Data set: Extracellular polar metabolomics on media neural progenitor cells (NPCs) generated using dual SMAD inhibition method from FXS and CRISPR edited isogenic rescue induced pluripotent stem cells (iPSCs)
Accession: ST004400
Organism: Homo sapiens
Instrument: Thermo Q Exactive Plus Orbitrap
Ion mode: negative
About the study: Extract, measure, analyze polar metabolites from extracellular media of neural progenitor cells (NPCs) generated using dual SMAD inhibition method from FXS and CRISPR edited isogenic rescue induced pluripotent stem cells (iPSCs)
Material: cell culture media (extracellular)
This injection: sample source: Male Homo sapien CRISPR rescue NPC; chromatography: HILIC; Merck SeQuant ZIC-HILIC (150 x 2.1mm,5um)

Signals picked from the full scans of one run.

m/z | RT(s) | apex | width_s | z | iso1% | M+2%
124.050 | 162 | 8.7e5 | 16 | - | - | -
107.024 | 162 | 8.2e5 | 16 | - | - | -
81.044 | 162 | 7.9e5 | 36 | - | - | -
94.979 | 165 | 8.1e6 | 6 | - | - | -
161.045 | 166 | 3.6e6 | 24 | - | - | -
131.035 | 166 | 1.6e6 | 7 | - | - | -
130.040 | 166 | 1.4e6 | 20 | - | - | -
125.023 | 166 | 1.4e6 | 34 | - | - | -
371.060 | 166 | 9.4e5 | 16 | 1 | 20 | 5
93.008 | 166 | 7.7e5 | 166 | - | - | -
115.039 | 169 | 8.2e5 | 24 | - | - | -
125.023 | 172 | 1.2e6 | 14 | - | - | -
131.035 | 172 | 8.9e5 | 6 | - | - | -
94.979 | 176 | 9.0e6 | 11 | - | - | -
131.035 | 176 | 1.1e6 | 6 | - | - | -
98.948 | 176 | 9.7e5 | 9 | - | - | -
116.927 | 176 | 8.1e5 | 106 | - | - | -
76.969 | 178 | 2.6e6 | 47 | - | - | -
75.007 | 178 | 1.2e6 | 34 | - | - | -
194.905 | 179 | 8.8e5 | 146 | - | - | -
128.932 | 181 | 9.0e5 | 6 | - | - | -
131.034 | 182 | 7.6e5 | 9 | - | - | -
82.945 | 185 | 1.0e7 | 4 | - | - | -
84.942 | 185 | 6.6e6 | 4 | - | - | -
132.056 | 185 | 3.2e6 | 20 | - | - | -
106.040 | 186 | 9.9e6 | 6 | - | - | -
134.046 | 186 | 8.2e6 | 14 | - | - | -
107.035 | 186 | 5.8e6 | 30 | - | - | -
116.906 | 186 | 1.4e6 | 23 | - | - | -
82.945 | 188 | 5.0e7 | 6 | - | - | -
121.040 | 188 | 1.1e6 | 17 | - | - | -
353.049 | 189 | 1.6e7 | 20 | 1 | 21 | -
126.929 | 191 | 1.5e6 | 9 | - | - | -
128.927 | 192 | 1.3e6 | 7 | - | - | -
133.051 | 192 | 8.1e5 | 14 | - | - | -
121.051 | 193 | 1.3e6 | 11 | - | - | -
325.185 | 193 | 1.0e6 | 147 | - | - | -
130.929 | 195 | 5.6e7 | 7 | - | - | -
129.935 | 195 | 7.5e6 | 7 | - | - | -
126.930 | 195 | 3.4e6 | 9 | - | - | -
128.927 | 195 | 2.4e6 | 9 | - | - | -
135.011 | 195 | 1.3e6 | 21 | - | - | -
82.945 | 196 | 1.7e8 | 6 | - | - | -
84.942 | 196 | 1.2e8 | 6 | 1 | 1 | 16
107.035 | 196 | 7.9e6 | 10 | - | - | -
128.925 | 196 | 8.6e5 | 11 | - | - | -
70.945 | 196 | 8.5e5 | 13 | - | - | -
128.978 | 196 | 8.3e5 | 7 | - | - | -
126.935 | 198 | 4.7e8 | 14 | 1 | 2 | 69
254.879 | 198 | 2.7e6 | 8 | - | - | -
128.927 | 198 | 2.4e6 | 7 | - | - | -
258.873 | 198 | 2.0e6 | 8 | - | - | -
72.942 | 198 | 9.1e5 | 14 | - | - | -
82.945 | 199 | 1.7e8 | 6 | 1 | 1 | 68
256.876 | 199 | 3.7e6 | 9 | - | - | -
131.932 | 199 | 1.4e6 | 13 | - | - | -
128.938 | 200 | 2.8e6 | 14 | - | - | -
72.992 | 200 | 1.4e6 | 10 | - | - | -
126.981 | 200 | 1.0e6 | 9 | - | - | -
128.885 | 200 | 8.3e5 | 9 | - | - | -
109.003 | 200 | 8.0e5 | 149 | - | - | -
126.948 | 200 | 7.7e5 | 6 | - | - | -
128.979 | 200 | 7.5e5 | 9 | - | - | -
106.040 | 202 | 9.4e6 | 7 | - | - | -
117.018 | 202 | 3.1e6 | 17 | 1 | 7 | -
82.947 | 202 | 1.1e6 | 7 | - | - | -
94.979 | 205 | 9.1e6 | 6 | - | - | -
106.040 | 206 | 1.2e7 | 9 | - | - | -
134.046 | 206 | 7.9e6 | 17 | - | - | -
154.946 | 206 | 2.2e6 | 32 | - | - | -
113.023 | 206 | 8.1e5 | 193 | - | - | -
161.045 | 208 | 4.1e6 | 43 | - | - | -
131.034 | 212 | 9.1e5 | 21 | - | - | -
107.035 | 216 | 7.2e6 | 36 | - | - | -
132.056 | 216 | 3.2e6 | 37 | - | - | -
91.029 | 216 | 1.7e6 | 24 | 1 | 5 | -
134.035 | 216 | 1.3e6 | 44 | - | - | -
131.034 | 216 | 1.3e6 | 37 | 1 | 7 | -
133.051 | 216 | 1.2e6 | 30 | - | - | -
82.040 | 216 | 9.4e5 | 13 | - | - | -
134.046 | 218 | 7.9e6 | 9 | - | - | -
101.023 | 218 | 9.3e5 | 297 | - | - | -
125.023 | 219 | 1.4e6 | 43 | - | - | -
137.035 | 219 | 9.6e5 | 22 | - | - | -
133.991 | 222 | 1.1e6 | 13 | - | - | -
168.066 | 223 | 7.0e6 | 14 | 1 | 9 | -
150.055 | 223 | 1.7e6 | 16 | 1 | 10 | -
80.964 | 223 | 9.1e5 | 56 | - | - | -
152.001 | 226 | 1.2e6 | 14 | - | - | -
161.045 | 228 | 3.5e6 | 14 | - | - | -
128.932 | 229 | 4.0e6 | 32 | - | - | -
125.023 | 232 | 1.6e6 | 23 | - | - | -
94.979 | 233 | 9.1e6 | 7 | - | - | -
311.169 | 233 | 9.4e5 | 147 | 1 | 21 | -
154.946 | 238 | 1.9e6 | 6 | - | - | -
136.990 | 238 | 1.1e6 | 14 | - | - | -
94.979 | 239 | 9.9e6 | 13 | - | - | -
84.942 | 239 | 1.2e6 | 86 | - | - | -
154.946 | 243 | 2.1e6 | 9 | - | - | -
92.974 | 249 | 5.7e6 | 4 | - | - | -
134.046 | 251 | 7.5e6 | 12 | - | - | -
161.045 | 251 | 3.5e6 | 17 | - | - | -
125.023 | 251 | 1.6e6 | 13 | - | - | -
94.971 | 252 | 9.3e6 | 6 | - | - | -
106.040 | 254 | 1.2e7 | 16 | - | - | -
91.029 | 254 | 1.3e6 | 30 | 1 | 5 | -
133.051 | 254 | 9.6e5 | 10 | - | - | -
94.979 | 255 | 1.0e7 | 9 | - | - | -
220.101 | 255 | 3.4e6 | 18 | 1 | 10 | -
76.969 | 255 | 3.1e6 | 59 | - | - | -
82.945 | 255 | 1.8e6 | 6 | - | - | -
92.974 | 256 | 5.0e7 | 6 | - | - | -
131.034 | 256 | 1.6e6 | 11 | 1 | 7 | -
87.007 | 258 | 1.5e6 | 23 | - | - | -
92.974 | 259 | 6.6e7 | 10 | 1 | 2 | 39
134.046 | 262 | 7.3e6 | 9 | - | - | -
110.975 | 262 | 4.8e6 | 10 | - | - | -
82.945 | 262 | 1.5e6 | 44 | - | - | -
118.903 | 262 | 9.1e5 | 16 | - | - | -
75.007 | 266 | 5.5e6 | 23 | 1 | 3 | -
89.023 | 266 | 2.0e6 | 100 | - | - | -
106.040 | 268 | 1.6e7 | 4 | - | - | -
83.024 | 268 | 4.2e6 | 6 | - | - | -
125.023 | 268 | 1.4e6 | 27 | - | - | -
133.051 | 268 | 1.3e6 | 7 | - | - | -
124.050 | 268 | 9.6e5 | 6 | - | - | -
187.108 | 268 | 9.2e5 | 34 | - | - | -
99.019 | 268 | 8.5e5 | 7 | - | - | -
94.979 | 269 | 1.1e7 | 11 | - | - | -
134.046 | 269 | 7.4e6 | 9 | - | - | -
218.103 | 271 | 1.5e7 | 19 | 1 | 9 | -
89.023 | 271 | 1.8e6 | 20 | - | - | -
128.932 | 272 | 2.1e6 | 10 | - | - | -
91.029 | 272 | 2.0e6 | 37 | - | - | -
131.035 | 272 | 1.6e6 | 10 | - | - | -
106.040 | 276 | 1.0e7 | 7 | - | - | -
82.953 | 276 | 1.4e6 | 12 | - | - | -
131.034 | 276 | 1.3e6 | 9 | - | - | -
94.979 | 278 | 1.1e7 | 4 | - | - | -
134.046 | 278 | 7.7e6 | 7 | - | - | -
154.946 | 278 | 2.2e6 | 20 | - | - | -
94.979 | 285 | 1.2e7 | 11 | - | - | -
106.040 | 285 | 1.1e7 | 6 | - | - | -
128.932 | 287 | 2.2e6 | 10 | - | - | -
111.019 | 287 | 9.5e5 | 31 | - | - | -
164.071 | 291 | 3.4e7 | 13 | 1 | 10 | -
147.044 | 291 | 1.6e6 | 13 | 1 | 10 | -
131.035 | 291 | 1.4e6 | 10 | - | - | -
237.124 | 291 | 1.0e6 | 115 | - | - | -
338.037 | 292 | 2.4e6 | 16 | - | - | -
125.023 | 294 | 1.5e6 | 17 | - | - | -
128.932 | 295 | 2.0e6 | 14 | - | - | -
131.034 | 295 | 1.2e6 | 9 | - | - | -
89.023 | 297 | 3.6e6 | 10 | - | - | -
94.979 | 299 | 1.5e7 | 16 | - | - | -
106.040 | 304 | 1.3e7 | 26 | - | - | -
91.029 | 304 | 1.9e6 | 10 | - | - | -
82.028 | 304 | 1.6e6 | 36 | - | - | -
131.035 | 304 | 1.5e6 | 9 | 1 | 7 | -
133.051 | 304 | 1.1e6 | 42 | - | - | -
82.040 | 304 | 9.2e5 | 10 | - | - | -
76.969 | 305 | 4.6e6 | 46 | - | - | -
89.023 | 307 | 9.8e7 | 9 | - | - | -
172.957 | 307 | 7.9e6 | 21 | - | - | -
154.946 | 307 | 3.1e6 | 11 | - | - | -
156.962 | 307 | 2.0e6 | 13 | - | - | -
232.924 | 307 | 1.7e6 | 37 | - | - | -
173.957 | 307 | 7.7e5 | 21 | 1 | 15 | -
133.013 | 308 | 8.5e5 | 56 | - | - | -
251.071 | 309 | 1.2e6 | 10 | 1 | 12 | 5
92.973 | 309 | 1.2e6 | 6 | - | - | -
187.041 | 311 | 1.8e6 | 11 | - | - | -
125.023 | 312 | 1.5e6 | 10 | - | - | -
89.023 | 314 | 1.0e8 | 7 | 1 | 4 | 1
134.046 | 314 | 8.1e6 | 53 | - | - | -
132.056 | 314 | 4.4e6 | 62 | - | - | -
121.051 | 314 | 1.5e6 | 36 | 1 | 7 | -
118.040 | 314 | 1.5e6 | 23 | - | - | -
131.034 | 314 | 1.4e6 | 10 | - | - | -
130.040 | 314 | 1.3e6 | 7 | 1 | 7 | -
105.045 | 314 | 1.2e6 | 59 | - | - | -
161.045 | 315 | 4.0e6 | 60 | - | - | -
109.039 | 315 | 3.3e6 | 60 | 1 | 4 | -
145.051 | 315 | 3.0e6 | 40 | - | - | -
83.024 | 315 | 2.5e6 | 10 | - | - | -
126.935 | 315 | 2.4e6 | 11 | - | - | -
92.024 | 315 | 1.2e6 | 9 | - | - | -
134.035 | 315 | 1.2e6 | 10 | 1 | 7 | -
133.051 | 315 | 1.1e6 | 9 | - | - | -
146.965 | 315 | 1.0e6 | 6 | - | - | -
123.055 | 315 | 1.0e6 | 77 | - | - | -
136.050 | 315 | 9.1e5 | 9 | - | - | -
122.035 | 315 | 9.0e5 | 9 | - | - | -
81.044 | 315 | 8.1e5 | 29 | - | - | -
82.945 | 317 | 1.0e6 | 11 | - | - | -
235.953 | 318 | 7.6e5 | 7 | - | - | -
130.086 | 321 | 3.5e7 | 18 | 1 | 7 | 1
209.948 | 321 | 4.1e6 | 6 | 1 | 13 | 14
89.023 | 322 | 7.8e7 | 10 | - | - | -
411.057 | 322 | 1.1e6 | 7 | 1 | 21 | 10
